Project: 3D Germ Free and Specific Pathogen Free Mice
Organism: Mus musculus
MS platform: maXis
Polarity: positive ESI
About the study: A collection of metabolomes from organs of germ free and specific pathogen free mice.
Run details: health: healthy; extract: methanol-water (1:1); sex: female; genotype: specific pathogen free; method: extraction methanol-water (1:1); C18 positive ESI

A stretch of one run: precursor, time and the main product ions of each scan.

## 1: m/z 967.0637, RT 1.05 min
MZ: [175.0349, 210.0453, 211.0491, 211.1040, 224.0747, 227.0751, 284.1068, 323.1046, 329.0920, 334.0764, 349.0944, 396.0582, 402.1141, 440.1814, 454.2678, 459.1830, 459.9159, 562.2621, 579.2058, 580.1918, 604.1007, 617.5767, 623.1913, 666.5213, 666.9473, 782.1033, 808.2292, 840.7855, 892.7722, 916.9830, 921.7929, 922.0129, 923.0104, 923.2057, 930.2434, 933.4899]
I: [150, 146, 104, 134, 120, 120, 99, 130, 86, 106, 111, 106, 90, 79, 113, 139, 116, 116, 109, 116, 130, 102, 90, 120, 86, 139, 90, 139, 97, 102, 99, 999, 185, 99, 88, 130]

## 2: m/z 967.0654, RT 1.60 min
MZ: [235.0552, 313.1564, 320.1140, 321.0856, 325.0372, 326.1635, 330.2437, 355.9470, 363.1689, 364.1355, 377.7260, 382.9323, 418.1967, 469.2179, 473.2742, 474.8973, 475.1399, 506.1070, 509.2332, 598.1796, 599.2059, 618.2592, 622.0064, 645.1368, 647.6536, 693.0723, 736.1094, 741.0038, 898.1265, 922.0101, 923.0192, 923.7803, 924.0121, 924.8984, 931.2891, 962.8707]
I: [89, 100, 111, 106, 108, 136, 102, 96, 117, 132, 94, 111, 94, 89, 94, 111, 106, 87, 94, 89, 98, 134, 117, 96, 89, 117, 94, 102, 96, 999, 219, 94, 149, 85, 98, 98]

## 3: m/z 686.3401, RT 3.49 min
MZ: [104.0550, 215.1338, 228.1039, 242.1232, 244.0882, 244.1295, 248.1227, 251.1007, 257.1229, 260.1572, 325.1892, 340.2414, 341.2248, 343.1622, 345.2119, 361.6551, 384.2092, 387.1965, 408.1395, 442.2696, 458.2591, 459.2046, 459.2562, 461.2857, 472.2366, 472.2721, 496.4625, 541.3302, 542.3127, 546.1973, 566.3293, 585.3658, 667.3668, 668.3500, 684.2897, 684.4080]
I: [212, 208, 163, 226, 165, 206, 199, 266, 185, 206, 288, 168, 197, 235, 300, 179, 311, 215, 197, 170, 999, 226, 206, 282, 317, 226, 163, 237, 248, 170, 275, 183, 226, 181, 179, 203]

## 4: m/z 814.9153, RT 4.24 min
MZ: [151.8155, 157.1695, 173.1282, 185.1653, 213.1594, 219.1357, 225.1174, 247.1411, 263.1259, 296.1977, 297.1050, 314.2072, 357.2130, 367.2423, 378.1237, 385.2434, 420.2146, 457.2554, 532.3049, 550.2160, 557.2471, 557.3333, 607.7706, 610.9651, 628.3415, 648.8281, 658.3559, 677.3524, 694.5745, 706.3455, 706.3796, 706.8453, 708.8525, 806.4229, 812.3572, 814.9149]
I: [168, 180, 182, 488, 684, 257, 161, 250, 173, 212, 163, 579, 266, 259, 166, 339, 173, 163, 212, 166, 215, 163, 168, 198, 180, 177, 182, 184, 226, 196, 231, 170, 259, 212, 203, 999]

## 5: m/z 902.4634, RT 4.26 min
MZ: [116.0710, 198.1253, 226.1182, 248.9098, 261.0181, 272.1574, 341.1732, 357.1769, 357.2125, 357.2878, 358.2148, 359.2232, 402.2217, 445.6744, 470.2958, 497.2420, 500.2430, 560.2560, 615.2177, 621.7977, 630.0782, 708.7015, 724.8480, 724.8888, 726.3826, 795.0090, 823.4399, 823.6682, 833.1312, 836.9207, 838.4240, 892.0834, 899.5182, 900.4043, 900.7607, 902.4675]
I: [34, 42, 64, 35, 39, 38, 38, 63, 999, 72, 228, 36, 44, 43, 78, 36, 54, 37, 35, 37, 34, 35, 36, 60, 40, 37, 37, 34, 35, 126, 57, 35, 38, 41, 39, 98]

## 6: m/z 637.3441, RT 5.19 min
MZ: [86.1039, 87.0946, 120.0822, 123.1157, 128.1531, 141.1013, 164.1076, 223.0225, 235.1054, 254.1431, 263.1025, 264.1050, 266.1623, 270.1466, 310.1725, 318.1473, 319.1222, 331.0892, 334.1091, 355.2704, 364.1486, 365.1511, 387.7119, 395.1409, 417.4812, 431.2740, 440.6611, 483.2592, 493.7685, 500.7677, 506.7758, 507.2709, 525.9608, 527.7813, 535.3183, 552.4430]
I: [205, 152, 180, 143, 168, 157, 148, 157, 999, 143, 658, 335, 161, 210, 346, 191, 148, 178, 161, 208, 272, 187, 155, 159, 143, 198, 152, 152, 194, 152, 194, 164, 148, 157, 159, 145]

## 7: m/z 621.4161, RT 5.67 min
MZ: [115.0836, 130.0889, 130.9973, 133.1057, 165.0638, 172.1174, 176.0726, 181.0369, 181.1199, 220.1109, 221.9965, 263.1258, 311.1226, 311.1822, 317.2428, 334.1417, 341.2575, 356.1378, 367.1798, 369.0371, 416.2027, 417.0304, 425.1641, 427.2529, 480.2050, 487.3272, 507.3145, 508.9545, 527.3383, 539.7491, 563.4645, 577.2983, 585.0616, 587.3285, 619.7272, 621.4202]
I: [108, 101, 108, 88, 118, 97, 97, 141, 92, 95, 92, 110, 108, 92, 97, 88, 90, 117, 108, 101, 117, 94, 95, 99, 90, 99, 106, 90, 99, 101, 101, 122, 103, 94, 108, 999]

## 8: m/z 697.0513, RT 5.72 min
MZ: [86.0957, 153.0622, 172.9843, 177.1769, 215.1405, 216.1447, 223.1145, 242.1492, 243.1384, 317.1932, 321.0639, 337.1863, 341.2649, 355.2431, 371.2073, 415.2770, 430.7609, 471.2822, 488.2579, 491.1921, 546.1968, 551.5012, 554.3056, 559.2983, 560.2997, 561.3338, 568.9325, 581.3317, 584.3215, 587.8489, 613.3010, 641.4606, 653.4277, 672.3864, 672.4566, 677.3470]
I: [148, 157, 165, 167, 138, 155, 140, 360, 305, 184, 135, 148, 133, 140, 135, 145, 135, 145, 999, 135, 138, 138, 150, 283, 324, 169, 160, 181, 135, 133, 133, 148, 150, 329, 143, 152]

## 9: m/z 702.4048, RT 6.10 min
MZ: [103.1202, 124.0592, 141.1047, 159.0815, 165.8308, 184.0757, 188.1449, 202.0842, 229.1491, 244.1468, 249.3143, 260.1514, 268.2189, 278.1241, 287.1767, 289.0870, 320.1739, 333.1808, 334.1808, 342.1867, 384.2242, 390.1382, 401.0700, 402.2612, 419.1803, 421.1739, 437.7529, 446.2599, 451.8726, 472.2058, 474.2598, 475.2563, 523.3195, 584.9796, 678.8167, 699.3493]
I: [63, 65, 65, 62, 65, 107, 67, 64, 67, 67, 61, 62, 87, 63, 158, 70, 65, 999, 89, 87, 75, 64, 75, 86, 81, 59, 63, 65, 61, 78, 59, 88, 65, 65, 82, 87]

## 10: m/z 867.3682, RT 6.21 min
MZ: [79.0173, 119.0843, 146.1095, 212.8840, 217.0459, 243.1539, 249.1703, 280.9828, 305.0380, 339.0800, 355.2646, 395.2834, 397.1311, 416.1827, 422.1122, 431.2110, 435.2616, 437.1968, 437.2711, 438.1965, 451.1931, 452.1648, 453.1674, 453.2273, 454.1686, 455.1692, 490.2892, 523.9752, 532.5599, 541.3439, 543.1492, 560.7974, 561.4236, 583.3900, 601.0609, 768.0911]
I: [95, 83, 88, 79, 89, 79, 74, 85, 82, 96, 81, 82, 75, 76, 110, 69, 97, 167, 79, 106, 74, 124, 999, 113, 567, 82, 101, 72, 83, 79, 85, 74, 86, 76, 72, 101]

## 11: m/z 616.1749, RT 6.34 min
MZ: [86.1012, 134.9998, 135.0437, 136.0620, 140.0700, 149.0919, 198.9654, 216.1738, 224.8757, 225.0217, 245.0764, 263.1772, 313.2052, 314.1733, 337.2701, 359.1639, 379.1639, 398.3240, 416.2593, 419.7341, 424.2586, 451.2390, 489.2046, 489.9195, 491.2124, 511.7475, 516.5388, 521.7338, 557.1551, 558.1592, 560.1897, 589.1748, 592.5765, 613.2663, 614.1908, 616.1718]
I: [131, 127, 129, 129, 129, 129, 123, 145, 116, 112, 134, 131, 180, 129, 116, 116, 112, 114, 118, 118, 129, 129, 177, 123, 114, 131, 123, 112, 125, 278, 158, 114, 129, 120, 125, 999]

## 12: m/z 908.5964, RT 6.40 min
MZ: [74.9296, 86.0994, 104.1055, 125.1042, 194.1995, 297.1938, 299.2558, 339.2223, 353.2064, 357.2769, 375.2992, 398.1018, 411.9351, 412.1852, 415.2793, 416.2829, 433.2686, 440.2791, 457.2290, 458.2520, 462.2589, 463.2751, 476.7263, 494.3218, 512.5212, 513.0029, 513.2902, 516.3044, 516.8731, 517.3089, 518.2570, 518.3074, 520.3396, 528.7815, 652.4216, 810.4624]
I: [36, 29, 73, 28, 28, 31, 36, 31, 26, 78, 28, 30, 28, 27, 51, 33, 30, 45, 113, 41, 30, 37, 28, 42, 26, 33, 56, 999, 28, 261, 28, 101, 27, 30, 28, 35]

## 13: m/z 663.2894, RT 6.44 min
MZ: [97.1024, 98.9860, 109.1029, 121.1014, 122.1053, 146.1094, 147.1174, 151.0473, 151.1426, 155.0105, 156.0177, 173.0183, 180.0753, 184.0692, 195.1759, 211.0325, 221.1503, 229.0491, 234.9716, 245.2228, 249.0695, 272.0874, 277.1736, 305.0690, 329.1857, 337.2728, 337.3578, 338.2765, 339.2811, 349.0905, 383.0641, 402.3053, 472.7029, 486.2527, 544.3771, 557.9808]
I: [53, 58, 56, 56, 51, 56, 50, 54, 60, 124, 51, 96, 61, 52, 54, 63, 49, 74, 99, 50, 56, 55, 48, 50, 52, 999, 51, 256, 75, 56, 52, 53, 54, 52, 52, 56]

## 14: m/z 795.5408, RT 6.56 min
MZ: [109.0967, 110.0706, 140.0677, 157.0997, 162.1324, 184.0719, 185.0603, 193.0905, 200.1393, 215.1318, 289.2428, 297.2078, 311.1017, 317.2004, 326.1502, 326.9930, 337.2156, 357.2154, 364.9626, 409.2246, 431.2587, 443.0010, 453.2304, 456.1848, 460.2400, 482.8922, 495.2139, 505.2840, 506.1557, 521.2620, 576.2864, 703.1453, 703.2507, 751.5143, 763.9920, 795.5429]
I: [103, 107, 88, 120, 90, 92, 111, 133, 87, 90, 87, 88, 100, 98, 101, 87, 87, 133, 98, 114, 109, 98, 101, 90, 96, 114, 100, 94, 129, 103, 101, 98, 96, 171, 100, 999]

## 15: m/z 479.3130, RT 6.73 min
MZ: [104.1097, 111.1179, 120.0820, 120.9658, 121.0949, 124.9976, 135.0784, 138.0495, 140.0725, 149.9841, 157.1071, 159.1193, 167.0696, 176.9891, 177.1611, 184.0719, 230.1257, 234.9027, 243.1324, 248.7687, 255.2312, 257.0095, 294.1554, 297.2866, 308.2943, 310.2993, 321.1388, 341.1915, 343.2140, 429.0011, 433.2285, 434.2336, 451.3154, 464.0646, 473.7842, 479.3127]
I: [220, 175, 150, 192, 181, 186, 189, 175, 184, 139, 248, 167, 175, 159, 156, 161, 170, 164, 178, 142, 150, 139, 175, 147, 476, 131, 228, 161, 161, 139, 537, 228, 136, 184, 198, 999]

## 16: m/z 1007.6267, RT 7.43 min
MZ: [104.1097, 130.0821, 173.1256, 184.0989, 310.3168, 341.3068, 342.1615, 342.3066, 342.3344, 391.1640, 409.3050, 438.9561, 449.4297, 464.3170, 482.3235, 483.3275, 487.3361, 504.3434, 505.3242, 517.2878, 518.2890, 524.3718, 525.3753, 525.5186, 526.2252, 526.2914, 526.3743, 527.2791, 527.3098, 527.3693, 546.3555, 569.3120, 633.1655, 681.2120, 787.0421, 1005.5606]
I: [109, 128, 136, 144, 156, 393, 109, 107, 111, 140, 126, 122, 107, 107, 466, 162, 103, 109, 203, 203, 103, 999, 347, 111, 103, 288, 115, 120, 113, 103, 243, 109, 115, 113, 111, 124]

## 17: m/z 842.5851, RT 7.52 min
MZ: [104.1070, 116.0645, 184.0664, 272.1759, 313.1841, 353.2924, 369.6521, 384.3568, 400.2664, 424.7460, 431.1775, 444.0975, 451.0617, 476.1840, 483.2720, 487.2788, 488.2930, 488.4335, 506.3701, 507.3591, 532.3117, 541.7551, 544.3198, 546.3514, 547.3498, 547.4330, 548.3643, 615.0743, 634.0558, 657.7791, 663.2404, 697.1591, 717.3370, 719.1429, 826.6882, 839.4776]
I: [222, 67, 85, 91, 84, 75, 95, 68, 78, 62, 95, 67, 88, 72, 60, 89, 91, 72, 61, 72, 68, 79, 64, 999, 299, 61, 96, 61, 64, 81, 79, 61, 65, 77, 64, 75]

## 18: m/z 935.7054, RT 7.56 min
MZ: [161.1315, 200.9838, 309.2007, 348.0254, 366.1420, 399.2570, 405.9578, 417.1440, 417.2131, 438.1941, 438.3564, 444.8059, 444.9988, 445.2337, 457.2297, 467.2430, 472.7419, 473.9485, 477.2770, 479.1684, 479.3463, 479.4030, 480.3517, 481.3575, 482.3412, 485.3107, 487.2658, 523.3789, 524.3600, 546.3567, 547.3721, 678.2733, 749.5281, 844.5880, 920.5135, 932.2449]
I: [80, 96, 114, 87, 107, 79, 73, 77, 74, 73, 82, 73, 84, 73, 80, 120, 84, 74, 77, 80, 999, 120, 456, 234, 118, 104, 85, 76, 99, 126, 80, 76, 93, 74, 85, 87]

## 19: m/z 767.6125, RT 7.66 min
MZ: [113.0583, 162.9536, 164.9225, 184.0747, 201.1248, 235.8909, 279.1432, 295.3146, 312.3301, 317.1297, 319.2217, 321.1710, 321.2420, 322.2486, 322.8947, 323.2550, 323.3692, 324.2603, 325.2341, 334.1455, 335.2577, 402.1422, 408.8268, 437.2628, 452.2366, 466.3261, 467.2648, 467.3440, 467.4109, 468.3509, 469.2288, 469.3598, 470.3293, 607.1780, 710.5098, 727.4783]
I: [64, 62, 70, 120, 75, 60, 75, 62, 62, 62, 120, 87, 132, 104, 87, 999, 65, 194, 146, 64, 63, 64, 62, 86, 68, 406, 67, 549, 76, 144, 179, 82, 64, 62, 75, 83]

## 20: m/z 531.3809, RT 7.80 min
MZ: [89.0590, 104.1096, 121.0096, 127.0730, 133.0759, 140.0725, 143.0834, 176.9926, 180.9942, 189.1607, 231.0977, 235.1952, 261.1144, 262.1433, 271.1146, 277.1903, 299.1815, 311.1858, 328.2127, 331.2050, 331.2375, 341.3061, 347.1620, 391.2859, 393.3333, 394.6867, 413.2800, 438.3649, 474.3303, 488.0517, 501.3017, 518.7734, 528.4300, 529.4266, 529.7560, 531.3885]
I: [112, 157, 137, 143, 141, 159, 149, 163, 118, 96, 82, 88, 130, 120, 73, 90, 106, 86, 120, 75, 80, 139, 90, 88, 184, 104, 100, 104, 82, 77, 118, 82, 104, 108, 94, 999]

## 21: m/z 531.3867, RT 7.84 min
MZ: [104.1138, 119.0865, 131.0020, 149.1309, 169.1652, 181.0237, 195.2094, 219.0713, 234.9850, 240.1568, 247.0662, 250.1849, 251.1447, 278.1079, 284.3214, 292.8852, 298.1270, 309.1974, 311.2596, 319.3425, 341.2961, 342.3088, 343.2215, 343.2657, 370.2031, 374.9994, 375.3036, 412.1938, 431.1533, 486.5424, 507.3687, 515.3926, 528.3785, 529.2714, 529.4086, 531.3879]
I: [87, 70, 102, 106, 77, 147, 70, 117, 87, 85, 106, 115, 136, 64, 83, 94, 77, 94, 87, 89, 132, 100, 119, 100, 102, 79, 102, 72, 98, 132, 83, 85, 87, 79, 130, 999]

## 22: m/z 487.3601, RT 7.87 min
MZ: [67.0541, 135.0876, 154.1044, 168.0372, 169.1031, 176.9918, 184.9333, 185.1064, 188.9612, 189.1307, 200.1394, 203.1002, 205.1564, 217.0898, 239.0522, 277.1209, 299.1266, 313.2020, 329.2833, 334.3163, 349.3099, 363.2786, 365.1564, 388.1741, 399.2176, 411.2258, 411.2903, 429.8045, 443.2982, 445.2759, 459.4856, 462.3791, 478.3471, 485.3461, 485.3776, 487.3585]
I: [80, 101, 83, 77, 55, 81, 51, 61, 115, 61, 61, 67, 77, 80, 69, 61, 49, 61, 81, 47, 46, 84, 47, 58, 75, 52, 72, 58, 43, 57, 67, 47, 43, 54, 61, 999]

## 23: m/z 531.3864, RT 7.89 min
MZ: [89.0047, 104.1077, 114.0964, 149.0265, 164.9210, 166.0026, 180.1155, 192.9884, 193.0740, 195.0019, 211.1098, 225.1025, 243.2782, 269.0142, 275.1423, 285.2473, 302.0215, 302.2185, 322.1585, 323.2080, 336.2272, 339.2191, 357.1517, 363.0854, 363.1953, 363.2445, 371.1943, 432.3262, 453.2348, 456.3209, 458.9830, 471.2825, 475.3433, 508.2959, 513.3502, 531.3839]
I: [151, 99, 137, 95, 80, 114, 92, 93, 100, 93, 83, 113, 74, 80, 66, 99, 87, 66, 69, 80, 81, 83, 74, 69, 67, 90, 69, 90, 80, 90, 88, 83, 80, 128, 114, 999]

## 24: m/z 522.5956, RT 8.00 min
MZ: [80.9461, 86.0958, 86.9185, 104.1071, 124.9910, 133.0852, 164.9723, 172.8564, 177.0077, 184.0723, 198.9628, 211.0809, 224.0986, 247.2443, 275.2017, 283.1696, 292.2256, 308.1427, 336.2637, 341.3098, 353.1956, 366.8183, 442.8506, 456.2445, 459.3961, 464.3218, 467.3434, 479.3495, 480.3472, 480.3927, 481.3996, 483.3818, 506.3635, 513.6205, 520.5934, 522.5952]
I: [150, 107, 103, 222, 129, 119, 146, 206, 87, 249, 113, 83, 121, 125, 97, 105, 89, 113, 101, 111, 123, 109, 103, 109, 113, 97, 85, 259, 129, 99, 83, 89, 87, 95, 146, 999]

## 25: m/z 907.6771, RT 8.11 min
MZ: [175.0955, 181.9556, 245.1109, 287.1944, 299.0647, 325.2772, 326.6589, 335.2183, 337.2850, 339.2629, 340.1899, 343.1735, 347.2095, 361.2015, 367.3324, 427.0436, 464.9730, 465.3326, 465.4017, 466.1654, 466.3359, 467.3480, 484.2955, 489.9155, 506.3481, 516.2682, 522.5927, 568.3734, 584.9658, 596.2895, 608.1628, 741.5878, 817.2115, 837.8831, 847.7108, 859.4830]
I: [64, 69, 56, 56, 78, 74, 59, 59, 68, 78, 59, 56, 73, 69, 63, 76, 74, 999, 63, 59, 195, 153, 74, 58, 74, 78, 74, 61, 76, 56, 69, 63, 79, 64, 58, 60]

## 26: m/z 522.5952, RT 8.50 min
MZ: [90.9753, 125.0844, 127.1135, 135.1155, 140.0655, 149.1358, 155.0065, 156.0973, 161.1292, 184.0779, 186.9419, 189.1144, 195.9351, 203.1825, 205.1138, 208.0452, 221.1949, 223.1534, 234.0718, 243.2101, 257.2233, 272.3141, 276.9688, 293.2086, 347.2845, 349.3658, 351.3751, 366.3770, 383.1696, 400.1357, 400.2630, 511.8112, 515.1851, 519.2584, 519.4441, 522.5980]
I: [105, 95, 101, 118, 250, 97, 101, 108, 114, 123, 121, 103, 103, 101, 99, 108, 157, 131, 103, 123, 105, 97, 105, 97, 97, 166, 151, 118, 134, 121, 97, 121, 121, 116, 118, 999]

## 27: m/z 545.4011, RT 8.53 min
MZ: [91.0586, 93.0689, 104.1077, 109.1009, 117.0690, 126.0823, 130.1570, 133.1027, 136.0482, 137.0028, 157.0648, 171.1297, 175.1113, 179.0845, 207.0227, 219.1360, 235.2014, 242.9032, 249.1451, 252.2769, 256.3026, 266.2500, 281.9565, 291.2274, 339.0433, 349.2226, 391.3096, 428.6678, 437.8366, 485.2648, 490.8179, 504.4042, 511.1861, 533.2895, 542.2971, 545.4005]
I: [108, 79, 115, 86, 110, 99, 79, 195, 94, 84, 81, 115, 115, 101, 94, 98, 86, 84, 86, 93, 98, 86, 88, 94, 91, 93, 81, 84, 101, 152, 91, 81, 81, 101, 96, 999]

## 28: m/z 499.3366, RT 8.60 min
MZ: [115.0773, 120.0886, 125.0910, 169.0307, 184.0693, 187.0424, 199.0806, 203.0068, 207.0571, 211.1096, 221.9552, 229.0324, 233.1421, 258.1517, 268.0663, 314.2126, 315.2140, 341.8823, 347.0955, 348.3447, 367.3325, 373.2107, 374.2145, 381.9603, 385.2697, 409.1042, 413.3408, 418.3917, 426.1897, 438.3068, 478.3341, 480.3143, 480.3840, 497.2675, 497.3385, 499.3386]
I: [234, 171, 247, 326, 196, 326, 268, 222, 159, 263, 217, 205, 247, 171, 272, 184, 226, 242, 167, 251, 205, 180, 230, 272, 201, 196, 222, 192, 192, 159, 276, 176, 188, 255, 205, 999]

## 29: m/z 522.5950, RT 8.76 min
MZ: [87.0449, 104.1062, 125.0043, 125.0998, 149.0192, 156.0351, 166.0639, 170.0375, 184.0739, 184.8927, 187.9596, 204.2320, 270.3150, 271.3150, 294.3361, 298.2058, 298.3397, 299.3362, 319.0547, 326.2027, 349.1314, 374.4143, 381.3116, 405.1932, 407.2726, 415.2422, 421.3200, 440.3857, 480.3488, 489.3040, 497.8050, 501.3061, 519.2890, 520.2676, 520.4091, 522.5970]
I: [86, 151, 87, 74, 62, 100, 70, 69, 148, 70, 75, 66, 132, 75, 79, 79, 73, 62, 81, 69, 62, 69, 86, 70, 67, 66, 79, 69, 66, 82, 78, 79, 90, 135, 67, 999]

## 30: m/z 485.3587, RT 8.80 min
MZ: [105.0754, 109.0967, 113.0075, 117.0711, 119.0864, 145.0685, 150.0645, 158.9664, 162.0033, 175.1481, 180.9702, 184.0746, 199.0721, 205.9230, 215.1464, 215.1860, 228.2299, 257.0446, 271.1342, 271.2128, 274.0387, 325.1947, 341.3091, 353.1134, 363.2558, 371.1750, 371.2784, 375.1686, 401.3253, 427.3928, 429.2812, 450.2603, 463.3156, 469.2821, 483.3463, 485.3585]
I: [117, 109, 85, 125, 99, 129, 145, 117, 115, 99, 75, 87, 95, 109, 85, 81, 121, 103, 101, 91, 87, 113, 73, 101, 91, 87, 113, 87, 101, 97, 99, 79, 95, 93, 75, 999]

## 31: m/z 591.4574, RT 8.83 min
MZ: [97.0476, 136.1155, 151.0083, 151.1109, 154.0846, 166.9310, 184.0757, 185.9890, 186.0731, 193.0877, 193.1623, 239.0367, 255.1328, 269.2522, 271.1473, 275.1027, 275.2675, 285.2975, 293.2064, 295.2030, 305.1108, 310.3060, 321.2366, 323.1761, 335.8919, 350.2095, 387.2503, 390.1151, 455.2513, 463.3242, 551.3333, 554.6663, 562.3329, 571.0113, 589.3530, 591.4565]
I: [143, 126, 113, 178, 118, 126, 229, 150, 155, 153, 158, 118, 128, 165, 128, 138, 136, 123, 429, 111, 133, 111, 859, 123, 148, 123, 133, 136, 148, 158, 116, 158, 123, 136, 133, 999]

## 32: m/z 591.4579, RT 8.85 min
MZ: [86.0994, 119.0473, 121.0992, 134.9375, 138.1382, 155.0830, 184.0799, 194.0833, 196.0099, 199.2544, 234.1507, 240.0088, 246.9847, 292.9836, 293.2112, 295.9821, 301.2514, 307.2637, 321.2355, 327.3669, 339.2664, 347.2915, 365.3271, 371.1595, 375.1492, 378.1931, 405.2932, 492.3381, 501.4350, 529.3486, 531.1384, 547.2891, 574.3743, 585.7109, 588.5479, 591.4584]
I: [96, 101, 88, 114, 94, 101, 139, 105, 92, 99, 146, 105, 131, 111, 97, 94, 101, 94, 122, 92, 118, 101, 90, 97, 105, 97, 107, 96, 103, 96, 109, 105, 97, 107, 90, 999]

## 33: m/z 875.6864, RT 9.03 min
MZ: [91.9733, 178.8424, 184.0725, 227.1769, 245.2197, 257.7333, 267.1783, 268.1669, 305.1974, 311.3224, 325.1407, 333.2882, 351.2330, 354.3245, 373.7183, 374.3795, 378.2511, 407.2805, 429.0256, 449.3377, 449.4421, 450.3382, 451.3480, 467.3485, 468.3520, 469.3638, 473.3600, 489.3874, 519.3528, 532.5090, 603.5826, 689.6405, 709.2674, 872.8150, 873.4493, 873.7314]
I: [86, 119, 333, 84, 73, 96, 64, 87, 63, 80, 79, 112, 70, 67, 63, 69, 67, 66, 87, 999, 73, 501, 149, 826, 368, 92, 67, 77, 67, 70, 70, 110, 77, 70, 67, 74]

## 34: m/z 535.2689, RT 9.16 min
MZ: [87.0464, 111.1115, 118.0603, 135.1199, 206.9625, 211.8005, 242.2868, 253.1773, 253.2722, 282.2785, 296.3309, 303.2454, 330.1926, 333.3499, 339.1785, 369.2930, 376.7757, 388.2442, 419.2119, 433.2424, 434.2532, 435.2632, 436.2529, 437.2915, 447.2098, 449.2242, 449.2524, 449.2988, 457.3444, 461.2979, 463.2787, 506.2270, 507.2671, 516.7196, 533.3029, 535.2681]
I: [58, 38, 38, 44, 38, 44, 67, 47, 41, 50, 41, 38, 40, 38, 37, 57, 40, 43, 49, 40, 162, 87, 39, 41, 65, 42, 37, 71, 36, 37, 48, 37, 96, 45, 40, 999]

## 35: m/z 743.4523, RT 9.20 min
MZ: [126.0576, 133.0909, 184.0743, 186.0730, 215.1696, 227.0420, 239.1165, 277.1438, 315.2807, 321.2846, 352.1799, 371.2169, 381.3735, 382.9123, 383.1730, 383.2200, 384.2245, 385.2228, 397.3645, 405.3251, 413.2595, 437.2000, 445.2839, 487.3358, 528.9873, 573.2170, 606.4625, 664.9873, 696.2252, 700.4224, 705.0543, 705.5241, 708.4788, 712.1396, 740.3588, 743.4432]
I: [154, 110, 237, 110, 99, 119, 114, 112, 127, 99, 116, 108, 108, 162, 99, 999, 191, 184, 108, 132, 110, 145, 125, 97, 110, 99, 108, 101, 99, 97, 101, 116, 123, 114, 130, 132]

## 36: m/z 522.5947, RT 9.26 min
MZ: [86.0976, 104.9715, 124.0438, 140.8617, 182.9195, 193.0491, 197.1528, 211.0982, 217.9282, 231.1733, 298.2299, 298.3501, 300.9377, 326.2064, 327.2304, 334.2327, 349.1650, 351.2146, 351.8482, 368.3846, 381.3007, 381.3354, 397.2697, 430.3568, 453.3109, 481.2468, 481.2905, 483.0714, 485.3372, 501.3507, 508.5244, 509.4033, 520.2505, 520.6109, 520.6496, 522.5961]
I: [55, 61, 55, 69, 56, 85, 56, 66, 52, 50, 102, 66, 57, 54, 57, 56, 50, 54, 75, 52, 57, 89, 93, 75, 52, 88, 84, 62, 66, 57, 55, 56, 56, 57, 71, 999]

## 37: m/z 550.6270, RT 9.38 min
MZ: [80.9461, 95.8548, 117.9567, 117.9870, 121.1080, 124.9398, 131.1635, 135.1177, 142.9502, 145.0877, 159.0065, 164.1177, 184.0773, 208.0966, 217.2064, 238.1493, 248.9819, 251.1288, 258.9123, 283.3166, 291.1560, 312.9345, 336.1760, 336.2234, 337.1864, 360.9898, 377.3896, 382.1816, 384.0375, 384.3180, 409.3389, 412.7386, 413.2557, 424.9798, 548.6045, 550.6269]
I: [103, 86, 89, 124, 81, 106, 76, 99, 99, 93, 103, 88, 103, 101, 81, 89, 98, 116, 85, 85, 109, 81, 76, 76, 89, 83, 101, 101, 93, 91, 85, 96, 78, 83, 141, 999]

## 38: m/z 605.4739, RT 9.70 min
MZ: [95.0855, 97.0651, 121.0247, 123.0847, 143.0309, 149.0943, 161.0936, 190.1679, 212.1448, 235.1675, 271.0325, 277.1635, 280.1500, 298.2742, 307.2233, 308.2298, 309.1245, 321.2420, 322.2437, 325.2158, 337.3357, 349.1943, 437.3453, 456.1589, 463.0370, 521.3341, 535.3243, 558.3138, 561.3765, 563.3037, 603.2971, 603.3825, 603.4195, 603.5026, 603.5306, 605.4719]
I: [114, 121, 99, 94, 116, 101, 97, 102, 90, 96, 101, 106, 94, 109, 294, 97, 212, 237, 109, 121, 114, 104, 102, 85, 85, 89, 85, 106, 169, 92, 135, 96, 242, 131, 126, 999]

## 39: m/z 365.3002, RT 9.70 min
MZ: [104.9530, 107.0816, 122.0723, 145.0636, 146.0949, 149.0603, 151.1034, 154.9963, 173.0940, 183.1927, 184.0717, 184.1879, 192.1137, 193.1593, 194.1136, 205.0935, 215.0704, 219.1063, 237.8853, 256.2704, 263.2417, 268.2026, 320.0209, 324.3293]
I: [764, 646, 646, 838, 925, 984, 558, 338, 999, 940, 397, 779, 720, 632, 661, 808, 543, 867, 558, 661, 823, 514, 514, 779]

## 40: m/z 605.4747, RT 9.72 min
MZ: [95.0875, 116.0237, 137.0818, 195.9876, 209.1127, 242.2744, 263.2288, 284.8173, 302.2077, 307.2240, 309.2249, 321.2346, 323.2365, 333.1901, 343.1474, 347.1098, 363.2592, 365.2130, 417.3387, 430.3316, 441.3035, 447.2994, 450.0110, 456.3373, 465.2297, 471.1394, 480.2439, 486.0026, 518.5511, 557.2623, 563.3510, 602.4393, 603.4055, 603.5563, 603.9026, 605.4791]
I: [151, 196, 183, 171, 105, 163, 135, 115, 135, 409, 115, 191, 110, 110, 103, 118, 135, 128, 113, 141, 130, 113, 130, 113, 103, 198, 115, 113, 161, 123, 115, 171, 630, 123, 151, 999]
